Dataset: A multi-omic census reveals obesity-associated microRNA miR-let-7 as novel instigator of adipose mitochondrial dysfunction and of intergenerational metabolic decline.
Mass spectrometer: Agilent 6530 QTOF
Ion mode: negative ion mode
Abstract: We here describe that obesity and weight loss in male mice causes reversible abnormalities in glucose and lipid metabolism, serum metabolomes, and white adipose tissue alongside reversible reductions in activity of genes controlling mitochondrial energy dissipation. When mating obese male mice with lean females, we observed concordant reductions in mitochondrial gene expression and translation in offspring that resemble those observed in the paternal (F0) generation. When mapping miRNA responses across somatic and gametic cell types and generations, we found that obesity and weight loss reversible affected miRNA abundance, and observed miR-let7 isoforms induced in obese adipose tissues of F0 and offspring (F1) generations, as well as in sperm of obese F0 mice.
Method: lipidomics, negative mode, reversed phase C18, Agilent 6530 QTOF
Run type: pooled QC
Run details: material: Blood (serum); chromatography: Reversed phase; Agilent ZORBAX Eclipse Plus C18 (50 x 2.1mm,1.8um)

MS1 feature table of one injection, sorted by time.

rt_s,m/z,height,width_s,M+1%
740,469.205,2.2e3,18,-
740,155.030,1.8e3,9,-
740,711.021,1.3e3,61,-
740,482.158,1.3e3,4,-
740,212.101,1.2e3,18,-
740,693.009,1.6e3,9,-
740,421.158,1.3e3,12,-
741,422.135,2.3e3,7,-
741,469.277,1.4e3,4,-
741,226.984,1.3e3,4,-
741,169.068,1.3e3,7,-
741,855.001,1.9e3,52,-
741,423.131,1.2e3,3,-
741,1012.985,1.2e3,72,-
741,286.187,1.2e3,12,-
742,792.861,1.4e3,12,-
742,1019.001,1.3e3,26,-
742,538.029,1.2e3,27,-
742,656.888,1.2e3,23,-
742,520.961,1.9e3,4,-
742,769.004,1.4e3,35,-
742,1061.003,1.2e3,14,-
742,170.008,1.2e3,3,-
743,337.235,1.3e3,8,-
743,447.022,2.9e3,5,-
743,297.085,1.4e3,11,-
743,202.034,1.3e3,9,-
744,276.995,2.6e3,36,-
744,611.016,1.6e3,8,-
744,271.088,1.5e3,36,-
744,139.009,1.5e3,16,-
744,382.136,1.2e3,14,-
745,198.981,2.3e3,4,-
745,121.035,1.9e3,4,-
745,356.970,1.6e3,18,-
745,271.091,1.4e3,7,-
745,775.019,1.3e3,4,-
745,1062.007,1.2e3,74,63
745,358.999,2.2e3,58,-
745,171.139,1.1e3,10,-
